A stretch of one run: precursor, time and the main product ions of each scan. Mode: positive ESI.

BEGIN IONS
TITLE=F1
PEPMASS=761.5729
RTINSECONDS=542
727.5062 999
728.0049 880
728.5165 465
729.0172 355
759.5593 258
226.9529 255
757.5936 180
758.5847 173
728.4462 126
216.9188 125
730.0239 123
758.0075 118
265.9611 109
758.5256 105
760.0605 101
678.7458 94
466.2759 92
751.4792 88
759.0418 88
759.1852 87
745.5328 85
759.8372 84
158.9688 82
623.9271 82
758.9971 82
367.1032 81
742.5169 81
684.5658 79
END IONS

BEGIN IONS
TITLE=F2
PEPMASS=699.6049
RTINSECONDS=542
158.9650 999
226.9547 895
417.2225 408
311.3011 347
362.9245 326
447.2733 300
347.2096 278
637.3802 274
363.2576 252
386.3771 252
692.1151 248
293.1825 243
443.2803 243
697.5322 239
355.2784 235
544.3596 230
403.2421 226
441.2732 222
265.9627 217
197.9608 213
373.2707 213
697.1254 213
647.4808 208
387.2297 204
429.7863 204
545.3529 204
656.3304 204
666.0918 204
END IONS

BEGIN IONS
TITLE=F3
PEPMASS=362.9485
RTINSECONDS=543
158.9640 999
226.9501 999
361.2481 612
264.1109 441
203.1423 426
288.8539 410
90.9779 395
243.0884 372
161.0260 356
107.0333 318
129.9923 310
184.8967 310
308.9319 310
336.9160 310
227.9535 302
163.0790 294
244.0909 279
267.0730 279
320.0860 279
328.2165 279
361.2025 271
230.7876 256
243.1101 256
303.1918 256
179.0704 232
179.1023 225
159.0036 209
326.0621 209
END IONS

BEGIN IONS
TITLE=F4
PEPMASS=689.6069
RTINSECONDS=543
686.4650 999
687.5108 860
686.8027 564
265.9617 523
687.6036 518
687.1407 388
686.1364 379
666.7930 370
430.9065 333
431.2698 333
226.9453 324
667.4576 324
434.2875 301
619.4780 301
687.5840 296
686.9769 282
90.9779 268
517.4523 264
634.4267 264
124.0491 259
671.0999 259
668.4702 254
405.2950 250
379.9042 245
292.2129 241
667.7711 241
499.1655 236
164.0836 231
END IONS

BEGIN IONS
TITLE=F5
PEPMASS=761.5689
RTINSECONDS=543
727.5067 999
728.0061 652
728.5093 337
729.0085 177
759.5619 123
758.5704 119
729.1155 84
760.0556 65
265.9655 59
757.5901 58
401.9387 56
158.9606 56
729.5247 52
197.9774 50
226.9507 49
727.8950 49
726.5013 44
735.9524 44
625.4672 43
745.5514 42
218.9272 38
735.4724 38
691.4343 37
342.2584 36
562.4292 36
661.4902 36
437.2716 35
737.9875 34
END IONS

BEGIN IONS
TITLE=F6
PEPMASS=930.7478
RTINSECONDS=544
928.7170 999
927.6991 529
265.9619 390
362.9227 330
159.9652 255
226.9517 243
294.9486 235
365.1217 227
569.7105 223
861.4550 219
639.1127 215
304.9855 211
482.2722 211
267.1753 207
793.8205 207
526.0135 203
678.3927 199
777.1069 199
672.4443 195
917.1076 195
322.0632 191
529.3207 191
486.0088 187
430.9170 183
867.5219 183
593.8156 179
875.9139 179
311.0287 175
END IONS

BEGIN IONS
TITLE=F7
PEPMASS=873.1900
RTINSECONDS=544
871.6791 999
226.9460 934
362.9292 934
469.9217 555
869.6582 532
870.6558 475
265.9657 364
430.9163 356
559.5126 341
560.5279 310
869.5419 276
869.6053 272
498.9042 268
158.9593 264
537.9029 256
401.9307 241
558.3056 237
819.8876 233
671.6505 222
605.8916 214
449.2493 211
497.2120 211
566.8846 207
840.1011 207
843.0699 207
409.3279 203
231.0895 199
365.1336 195
END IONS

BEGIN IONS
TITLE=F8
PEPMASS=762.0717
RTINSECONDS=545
727.5099 999
728.0084 808
728.5107 363
729.0061 198
759.5482 150
729.5109 88
226.9491 77
758.5532 66
760.5424 40
728.2501 38
158.9666 35
724.4847 35
728.1075 34
243.1174 33
421.2303 33
630.5347 30
265.9589 29
211.0600 29
693.9774 29
470.7428 28
740.8042 28
750.0066 28
737.5225 27
705.4814 27
729.6819 27
743.8491 27
430.9108 26
628.4093 26
END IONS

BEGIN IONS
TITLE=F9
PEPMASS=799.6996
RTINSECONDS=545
226.9492 999
265.9671 524
727.5009 482
158.9677 476
320.7332 458
797.6115 433
545.3333 421
797.5661 373
345.2062 355
357.2257 355
423.0143 355
485.3466 349
499.3497 343
785.2096 343
509.3231 337
375.2165 331
582.3910 325
729.5282 325
586.4002 319
695.9380 319
764.5461 319
301.2189 313
728.0121 313
797.0342 307
162.9949 301
438.8320 295
483.2680 295
798.0349 295
END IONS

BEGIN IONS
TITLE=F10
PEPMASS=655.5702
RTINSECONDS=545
226.9505 999
653.4954 697
387.2407 642
653.7754 568
458.8080 522
353.3351 513
653.4361 513
374.9662 486
109.0650 476
174.8456 476
385.2086 476
243.9456 458
624.4426 458
643.7456 458
629.1115 449
283.0529 440
345.2052 440
652.5190 440
652.9460 431
147.1010 422
348.0435 422
530.8953 422
375.2473 413
291.1256 403
386.2474 403
609.4228 403
338.1210 394
626.9047 394
END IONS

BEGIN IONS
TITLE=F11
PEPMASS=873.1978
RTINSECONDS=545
871.6458 999
869.6534 639
870.6679 589
401.9341 580
226.9542 568
430.9158 534
243.9413 385
870.6039 377
265.9574 284
362.9613 284
211.0831 275
871.5671 262
871.4831 254
243.0259 246
362.9297 241
566.8976 241
617.3964 241
559.5127 237
826.4824 229
513.3161 224
728.0002 224
834.4230 224
865.0886 224
871.2854 224
293.1751 220
268.0027 216
474.2614 216
805.5728 216
END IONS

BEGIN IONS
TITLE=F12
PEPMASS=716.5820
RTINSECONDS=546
713.5532 999
714.5375 576
715.0207 545
173.1516 487
226.9516 340
713.4841 334
712.4808 270
714.4909 264
243.1787 250
272.1904 239
429.2825 239
231.1958 203
712.9836 198
401.2290 195
712.8054 195
142.9368 189
401.9346 189
679.5014 184
371.2437 181
671.4906 181
487.3263 170
714.7073 170
628.1006 167
659.4946 164
116.1138 161
174.1689 161
370.2566 161
714.0801 161
END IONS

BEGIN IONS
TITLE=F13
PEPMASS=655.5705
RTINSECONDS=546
653.5394 999
653.4901 832
226.9505 650
401.2299 602
345.2040 539
611.4621 468
624.4380 468
90.9778 460
395.3637 444
399.2799 444
129.9832 428
114.1104 420
383.0575 420
251.1781 412
653.7899 412
603.5612 389
158.9608 373
578.9460 373
235.1213 365
327.0750 365
598.8365 365
200.0111 357
349.2615 357
614.5146 357
283.7326 349
391.2347 349
653.0172 349
399.2521 341
END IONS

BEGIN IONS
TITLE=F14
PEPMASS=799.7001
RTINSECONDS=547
728.0121 999
226.9482 922
727.5034 798
728.5324 662
545.3538 629
158.9656 558
265.9613 513
797.6533 500
517.3397 428
325.9431 422
505.4176 389
764.5576 350
362.9278 344
515.2510 344
729.0063 344
776.5176 344
770.4743 337
345.0784 324
541.3566 318
334.2454 312
547.3927 312
391.1876 305
735.5029 305
797.5997 305
444.2392 299
516.3530 299
485.2838 292
293.1934 285
END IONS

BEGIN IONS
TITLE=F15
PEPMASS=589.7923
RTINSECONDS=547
521.4135 999
587.4799 999
587.5472 750
584.3990 633
587.4651 607
249.1622 526
430.9243 517
318.3411 491
333.2065 491
308.0234 473
309.1692 473
553.3688 437
570.4321 428
586.9014 428
587.4080 428
556.3948 419
226.9456 402
418.2632 393
548.3608 393
559.3867 393
303.1756 384
305.1656 384
312.2608 384
227.9953 375
354.8994 375
447.3588 375
310.3311 366
421.3353 366
END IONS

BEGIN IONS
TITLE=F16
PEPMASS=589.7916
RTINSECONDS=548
305.1859 999
521.4271 930
587.4672 815
586.4338 792
587.5350 654
588.2781 643
256.9629 620
587.5545 620
289.1750 608
425.7843 597
586.9102 586
197.9730 574
489.3950 563
586.3625 563
377.2962 551
586.3240 517
72.9871 505
587.4128 505
587.5236 505
184.8940 494
329.2548 494
125.0189 482
157.1011 482
337.1077 482
END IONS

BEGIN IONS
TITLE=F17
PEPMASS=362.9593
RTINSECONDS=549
226.9510 999
158.9633 939
361.2430 574
243.1014 440
361.1702 418
158.9898 395
255.1267 380
317.1997 380
228.9632 350
160.9678 343
231.1318 343
244.0968 343
322.1202 328
142.0396 306
242.2517 298
294.9314 298
241.0430 276
90.9778 268
119.1005 268
208.0978 261
149.0296 253
260.1217 253
257.1093 246
292.1615 246
349.1538 246
360.2427 246
361.1857 239
323.1489 216
END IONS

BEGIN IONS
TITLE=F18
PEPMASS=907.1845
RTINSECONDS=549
362.9263 999
873.1191 737
872.6129 719
226.9532 666
903.6593 599
904.6674 535
905.6536 505
903.6193 471
430.9102 434
873.6021 382
770.8411 363
874.6284 363
634.8776 355
498.9000 348
265.9579 333
903.1246 333
702.8759 314
566.8861 273
469.9174 254
874.1075 240
903.6420 236
212.9363 228
903.3089 225
873.6116 221
567.3254 217
902.6539 210
877.5638 198
375.1821 195
END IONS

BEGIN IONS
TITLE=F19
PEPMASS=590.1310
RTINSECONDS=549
587.5410 999
588.4678 624
158.9608 606
365.1342 535
337.1115 526
587.4241 517
545.1757 500
545.3475 482
317.2351 464
587.9328 464
183.0947 455
283.1534 446
251.1245 437
518.9771 437
567.9177 437
390.3424 419
586.9207 419
547.1136 401
103.0066 393
221.9763 393
559.4526 393
116.9273 375
236.9789 366
END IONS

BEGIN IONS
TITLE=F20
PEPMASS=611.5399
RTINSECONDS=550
589.4052 999
609.5186 967
329.2101 946
589.7322 893
590.4095 757
609.4293 757
609.3747 715
609.9118 631
216.9890 599
230.0480 578
435.4443 557
609.7724 536
103.9007 526
123.0500 526
241.0711 526
137.0133 515
305.1755 515
311.3236 515
401.9311 515
590.0714 494
135.0096 484
357.2531 484
148.0192 473
217.8100 463
519.2858 442
541.0981 442
609.7184 442
113.9428 431
END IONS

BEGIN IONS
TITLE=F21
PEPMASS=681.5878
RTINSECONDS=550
401.2286 999
337.1085 204
365.1338 188
226.9476 181
627.4486 166
678.5298 166
679.4349 162
399.2168 160
429.2623 160
678.4597 157
679.5225 157
646.9646 138
679.9532 136
97.1095 134
679.5352 134
409.2679 122
269.1665 120
525.8498 120
536.3671 117
611.7184 117
327.0538 115
352.0323 115
602.4241 113
661.5420 113
177.0801 110
265.9918 108
402.2596 108
625.4279 108
END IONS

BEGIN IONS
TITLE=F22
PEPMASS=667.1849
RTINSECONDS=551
665.4802 999
226.9504 764
665.4441 757
664.5169 727
362.9258 647
664.4449 602
663.4982 507
559.3729 492
603.2883 485
665.5128 455
663.8456 441
343.2195 426
664.7873 419
497.4652 404
621.9813 404
660.8414 404
153.1261 397
129.9950 389
115.8505 375
158.9648 360
197.9720 360
285.0676 360
292.9475 360
635.8648 360
217.0740 352
379.9273 352
218.9325 345
311.2957 338
END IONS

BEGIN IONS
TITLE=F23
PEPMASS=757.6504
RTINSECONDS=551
727.5083 999
728.0096 480
728.5094 406
755.5937 182
729.0149 176
755.5269 145
753.5872 86
217.0808 85
265.9633 81
226.9521 74
753.1916 74
181.9531 61
483.3431 61
603.4299 61
471.3065 60
216.9208 59
469.2907 59
742.9774 59
130.9918 58
457.2978 56
201.1886 55
725.0105 55
158.9661 53
263.1293 53
292.2910 53
696.4796 52
537.5975 50
228.9665 49
END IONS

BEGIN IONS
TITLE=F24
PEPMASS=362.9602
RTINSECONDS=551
158.9643 999
226.9543 447
220.8433 256
311.8045 234
89.0310 225
340.2346 217
164.9227 203
361.1953 199
228.9996 195
345.2095 195
163.0764 186
293.1553 186
323.1457 181
105.0409 177
263.7523 177
166.0405 172
229.8731 172
243.0937 172
53.9217 168
166.0662 164
132.1025 159
322.9955 159
90.9798 150
238.9177 146
261.1300 141
265.1395 141
342.2182 141
181.1091 137
END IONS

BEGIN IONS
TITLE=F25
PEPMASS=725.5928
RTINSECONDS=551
722.5629 999
723.5782 919
722.5999 751
689.4681 671
723.5328 642
417.2206 635
685.4396 620
681.6862 605
437.1971 569
147.8644 489
640.5468 474
720.3170 474
722.5148 467
720.6212 445
542.2875 438
END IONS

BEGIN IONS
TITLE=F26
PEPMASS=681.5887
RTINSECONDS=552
401.2301 999
365.1364 265
679.5247 161
402.2381 137
337.1057 125
366.1398 118
401.3069 116
678.5034 108
427.2562 104
589.4005 99
397.3119 91
399.2065 91
341.0641 89
639.5406 89
339.1791 87
207.1067 86
377.2962 86
516.3540 86
212.7769 84
304.9698 80
668.7938 80
175.0360 79
677.9997 79
121.1014 77
399.3320 77
428.2540 77
678.3363 77
429.2504 75
END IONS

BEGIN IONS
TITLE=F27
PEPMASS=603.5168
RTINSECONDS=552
347.2206 999
226.9511 434
319.1822 315
158.9698 281
601.4737 256
601.5480 244
129.9841 222
265.9659 222
391.0936 175
442.2636 169
558.5175 159
215.1738 150
200.9489 144
227.9535 140
266.9624 140
109.1026 131
125.0945 131
151.9718 131
191.0224 131
299.2641 131
320.2211 131
516.5885 131
111.0428 128
157.9774 128
267.0176 128
347.1098 128
487.3691 128
346.2466 125
END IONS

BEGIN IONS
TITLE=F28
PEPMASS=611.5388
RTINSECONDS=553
589.7304 999
331.2212 586
590.0754 582
589.3995 533
608.4414 496
609.4072 454
608.9244 424
329.2073 353
609.7516 289
609.4500 278
588.7344 267
303.1674 263
262.2720 222
304.9984 218
512.6863 214
158.9559 210
590.4006 210
547.4332 207
589.8154 195
129.9836 192
580.3925 188
345.2635 184
573.9097 184
434.2334 180
589.3132 180
339.1827 176
365.1397 176
477.3852 169
END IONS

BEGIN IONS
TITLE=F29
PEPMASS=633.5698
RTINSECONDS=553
226.9511 999
631.4904 313
158.9647 270
362.9250 246
630.4476 191
630.9442 160
631.5354 150
631.9464 149
430.9111 118
364.9267 117
631.4376 117
318.1721 116
347.2203 114
265.9646 104
317.1686 102
631.6092 99
304.9726 87
377.2572 85
376.2514 83
589.4028 75
106.8481 71
629.1178 70
239.1325 68
630.1008 67
491.9009 62
596.8578 62
629.5299 62
631.0645 62
END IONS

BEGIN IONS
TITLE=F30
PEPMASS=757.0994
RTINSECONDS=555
755.5966 999
727.5100 384
755.5338 375
226.9523 276
753.5963 191
728.0187 142
754.5360 141
726.0182 125
754.6014 122
753.5489 108
469.7522 106
705.8001 104
344.8945 101
711.4589 97
216.9287 96
351.0521 94
721.0170 94
712.5095 92
471.3914 90
718.4829 90
117.0954 89
465.2334 89
605.9341 89
691.5715 89
325.1581 87
589.7291 87
755.0536 85
175.0328 83
END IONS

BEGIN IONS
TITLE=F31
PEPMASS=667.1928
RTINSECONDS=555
226.9494 999
664.4465 652
664.9592 634
311.3021 532
158.9676 526
430.9158 460
664.5099 389
663.4706 383
284.2659 371
632.4352 353
529.9486 347
589.7918 341
665.4730 335
653.2574 329
633.4508 323
658.5182 323
663.5016 323
630.9695 317
638.0837 311
325.1975 305
631.9652 305
648.1291 305
283.2597 299
414.2840 299
177.0168 293
401.9524 293
123.1141 287
193.0093 287
END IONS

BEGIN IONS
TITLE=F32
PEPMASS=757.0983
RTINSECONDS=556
755.5293 999
727.5185 524
226.9520 440
473.2974 326
755.1596 265
362.9270 233
365.1362 233
753.0372 230
352.8965 227
754.1586 227
158.9761 218
754.5538 213
728.0052 204
719.5067 201
753.4979 195
506.6846 186
747.5609 186
753.5544 181
634.9231 178
720.4778 175
660.9802 166
425.9202 163
744.2046 160
754.8102 160
218.9151 157
436.3207 157
724.9363 154
538.1007 151
END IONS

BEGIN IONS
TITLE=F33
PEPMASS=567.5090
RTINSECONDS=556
158.9629 999
226.9528 637
142.0209 261
92.8578 252
151.1103 238
501.3675 229
564.3652 220
135.0744 215
265.9888 211
543.9750 206
565.3674 188
129.9879 174
228.9547 174
415.1547 174
564.4600 174
217.0801 170
525.3945 165
565.5093 165
356.2276 160
362.9240 147
500.3884 147
197.9778 142
102.9523 138
282.2813 138
482.9851 138
565.4194 138
283.1640 133
503.3152 133
END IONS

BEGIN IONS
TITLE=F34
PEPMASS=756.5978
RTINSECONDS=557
754.5676 999
226.9497 725
748.7333 649
727.4906 509
722.1427 502
430.9148 490
755.0133 477
685.4160 471
753.5477 445
753.5682 426
566.8851 388
501.2806 375
730.8364 363
739.2305 363
735.9731 356
743.5296 356
747.1290 350
754.8411 337
350.0201 331
658.9406 331
449.9998 324
746.6829 324
753.2563 324
END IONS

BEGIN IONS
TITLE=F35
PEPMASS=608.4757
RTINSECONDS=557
590.0630 999
158.9683 654
129.9876 597
589.3979 528
606.4529 434
589.7390 421
606.4975 390
579.7263 352
295.7072 327
267.1562 320
197.9886 302
226.9579 289
562.8442 289
589.4095 289
200.9487 276
227.9774 270
241.1573 270
509.3325 270
348.2122 264
455.2161 264
111.0469 258
262.1526 258
294.2011 258
605.7372 258
164.9251 251
365.1204 251
500.9303 251
590.1723 251
END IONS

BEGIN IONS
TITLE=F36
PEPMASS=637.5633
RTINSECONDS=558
226.9508 999
635.5152 423
362.9236 361
158.9622 319
283.2695 298
604.9227 145
265.9651 135
635.9476 135
366.1328 133
227.9602 118
377.2804 116
252.1498 114
635.3528 106
635.2375 104
369.0408 99
476.2862 95
562.8584 95
266.9574 91
401.9206 91
633.9201 91
149.0199 89
275.1169 89
325.1897 89
393.3498 87
421.2129 87
529.3984 87
589.4149 87
237.1044 85
END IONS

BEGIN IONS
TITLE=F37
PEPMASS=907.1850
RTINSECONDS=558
872.6092 999
873.1139 683
226.9513 410
873.6088 371
362.9245 319
430.9115 291
634.8784 289
904.6631 264
294.9322 195
874.1058 193
265.9593 176
903.7381 171
903.6572 150
567.9414 135
566.8896 130
498.9009 128
702.8534 113
905.6752 110
874.6548 106
873.9975 105
431.9182 103
469.9242 103
333.7657 101
905.5896 101
839.6840 98
873.4438 98
241.1511 96
435.2696 96
END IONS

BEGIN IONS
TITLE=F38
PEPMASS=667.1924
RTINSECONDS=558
226.9498 999
665.4885 368
665.5455 249
365.1284 225
663.5280 199
635.3278 193
652.0115 190
385.2353 184
411.2477 184
648.8115 178
663.8040 172
661.8431 169
227.9493 166
599.4652 166
257.2273 163
286.0721 163
665.4485 160
430.9202 157
261.1137 154
311.2951 154
665.0957 154
664.9874 151
158.9683 148
540.8339 148
311.3214 142
664.4240 139
324.9459 136
362.9276 136
END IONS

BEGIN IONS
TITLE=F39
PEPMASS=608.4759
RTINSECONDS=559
158.9648 999
605.8399 924
129.9842 701
261.1104 595
605.4711 595
606.5400 563
311.2601 553
561.9670 542
590.0724 542
260.8599 531
459.3067 531
486.2937 531
197.9727 521
265.9648 521
590.5829 521
591.9169 521
137.0900 510
589.4140 510
300.9966 500
327.1973 500
475.3188 500
218.0475 489
149.1316 478
353.2343 478
226.9532 468
604.9005 468
245.2289 457
160.0306 446
END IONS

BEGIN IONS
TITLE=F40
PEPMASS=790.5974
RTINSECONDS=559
756.5236 999
757.0291 862
757.5314 441
787.5774 345
787.6513 251
788.5701 251
226.9502 241
758.0216 210
790.5884 205
265.9622 203
756.0336 177
789.0383 170
756.6137 165
786.5753 152
379.9255 150
770.8434 150
661.7714 147
757.1636 132
211.8611 129
667.9192 129
362.1740 127
741.5734 127
755.5076 127
759.4580 124
469.9246 122
379.2334 117
740.5610 117
754.9000 117
END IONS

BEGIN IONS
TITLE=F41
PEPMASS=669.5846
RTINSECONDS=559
667.4680 999
667.1311 693
667.9713 500
311.2951 443
667.5470 419
283.2614 415
666.7928 346
265.9626 314
284.2738 314
385.2317 298
311.3318 270
361.2419 270
666.5375 258
437.2798 254
388.2786 250
415.2701 250
259.0996 242
667.7969 242
285.0572 238
125.0988 234
294.1056 230
309.9809 213
128.9536 210
51.9038 205
345.1967 205
605.4794 201
667.0234 193
158.9651 189
END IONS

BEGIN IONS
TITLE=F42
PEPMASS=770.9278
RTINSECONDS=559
226.9513 999
430.9174 597
362.9267 451
227.9561 343
498.8976 301
294.9371 284
767.5164 239
401.9319 207
767.5554 202
768.5275 200
767.5673 170
469.9201 168
363.9312 165
767.6493 165
768.5853 160
265.9647 150
366.1356 138
666.6248 138
768.8375 128
489.2977 126
744.8477 126
750.2358 126
753.5019 126
681.9711 121
216.9244 118
688.4569 118
767.4635 118
499.9114 116
END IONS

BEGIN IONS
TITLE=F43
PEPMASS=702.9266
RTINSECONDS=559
226.9520 999
362.9266 233
430.9131 161
365.1357 147
699.5217 134
265.9637 126
700.5160 109
158.9626 106
294.9297 81
498.8860 70
650.4384 69
499.9071 68
546.3975 68
304.9807 66
495.8424 66
289.2220 61
210.1165 59
417.3122 59
347.2119 58
667.5235 57
686.1839 57
388.8470 56
498.9183 56
203.9592 55
313.7349 55
379.2450 55
130.9666 54
325.2004 54
END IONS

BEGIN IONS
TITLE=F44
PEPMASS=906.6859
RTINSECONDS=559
872.6105 999
873.6140 494
903.6786 483
362.9273 454
226.9516 422
430.9141 390
634.8776 346
873.1063 338
874.1094 314
904.6699 255
158.9683 250
904.6479 231
417.2553 215
905.1356 212
469.9270 204
566.8963 196
401.9426 180
498.9015 169
906.6835 166
702.8573 164
902.6223 158
838.6009 148
187.0741 145
327.0355 145
337.1164 145
132.9425 142
606.8829 142
566.5158 140
END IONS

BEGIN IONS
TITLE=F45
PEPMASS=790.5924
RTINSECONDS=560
756.5279 999
757.0307 783
757.5300 378
758.0313 242
226.9492 211
265.9615 130
787.5990 126
788.5701 117
207.0956 89
790.5899 76
158.9654 73
227.9659 68
755.9505 66
770.4985 64
787.4657 64
370.2461 60
724.4977 59
761.7524 59
392.0819 56
756.8592 56
465.2294 54
726.5117 54
789.0461 54
589.4011 53
757.2860 53
644.0807 52
772.2658 52
788.8327 52
END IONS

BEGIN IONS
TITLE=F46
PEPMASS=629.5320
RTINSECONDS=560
317.1728 999
347.2218 247
226.9555 202
347.2660 171
345.2043 145
263.1330 138
373.2520 136
148.9790 133
627.0861 124
137.1344 121
349.2236 121
179.0706 119
218.9535 119
251.0118 114
273.1488 114
580.7480 114
346.1996 112
348.2223 112
386.4402 112
269.0919 109
224.9525 107
318.1759 107
598.9404 107
268.9680 105
278.1870 105
319.1771 105
487.3216 105
357.1254 102
END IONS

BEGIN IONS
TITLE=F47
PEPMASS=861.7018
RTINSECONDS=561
859.6415 999
860.1358 463
226.9483 391
793.6046 337
792.5969 323
858.6553 268
859.0913 266
858.6089 249
158.9637 194
115.1156 172
365.1650 170
833.0955 161
857.6758 159
266.9726 153
618.4711 148
854.5566 148
349.2104 145
837.9123 142
185.1389 137
738.4540 137
430.9089 134
286.2511 131
301.2114 131
301.2356 131
327.2162 131
672.9515 131
614.9600 129
679.6121 129
END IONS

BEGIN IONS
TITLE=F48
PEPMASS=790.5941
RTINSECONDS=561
756.5311 999
757.0323 759
757.5338 288
758.0300 283
226.9514 159
787.5774 79
758.5976 78
788.0770 76
789.0620 75
265.9642 67
788.0547 67
758.5320 61
788.5673 61
537.9161 59
758.1666 59
758.2761 59
158.9661 57
291.1975 55
362.9249 54
634.8678 52
723.8496 49
756.7691 47
788.7817 47
361.2367 46
787.7545 44
788.8902 44
129.9924 43
376.3353 43
END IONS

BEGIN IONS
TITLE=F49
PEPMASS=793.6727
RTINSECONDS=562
757.0316 999
756.5258 719
757.5332 372
758.0350 275
226.9515 119
758.5295 93
755.5367 61
482.3258 59
158.9628 58
790.0613 53
762.5225 52
265.9544 52
505.3648 50
790.1059 49
775.2134 48
725.9698 47
733.3987 47
385.2953 46
664.9349 46
475.3717 46
167.0286 45
663.4413 45
697.4355 45
166.1893 44
203.0659 44
537.3674 44
609.4046 44
749.9103 44
END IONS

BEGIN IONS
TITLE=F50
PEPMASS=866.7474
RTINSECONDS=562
226.9504 999
613.4070 393
831.1077 297
864.6232 281
747.4727 274
158.9621 266
755.4969 255
615.4280 251
211.1327 235
840.5845 231
840.9022 231
207.1069 228
513.3488 224
583.3361 220
458.3789 212
362.9225 208
265.9607 204
665.5071 201
480.9463 197
822.9209 197
90.9761 193
429.2837 193
447.2545 189
833.5655 185
242.9583 181
363.2312 181
412.3313 181
413.2723 181
END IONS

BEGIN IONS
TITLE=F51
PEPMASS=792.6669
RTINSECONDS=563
757.0290 999
756.5276 973
757.5344 621
758.0301 369
789.5922 166
758.5330 150
226.9507 119
482.3079 118
756.6646 87
486.3251 76
376.3213 71
630.5386 71
770.8510 71
750.4984 69
107.9715 67
118.9619 65
259.1608 65
399.3004 65
513.3166 65
265.9648 64
207.1039 63
321.8174 63
401.9271 63
581.9892 63
158.9695 62
283.0568 62
608.4084 62
128.9651 61
END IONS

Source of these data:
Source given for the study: LapTop
Instrument: maXis
Study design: 47 runs from 96-well plate positions, measured on a maXis instrument.
Study: LapTop v2
Accession: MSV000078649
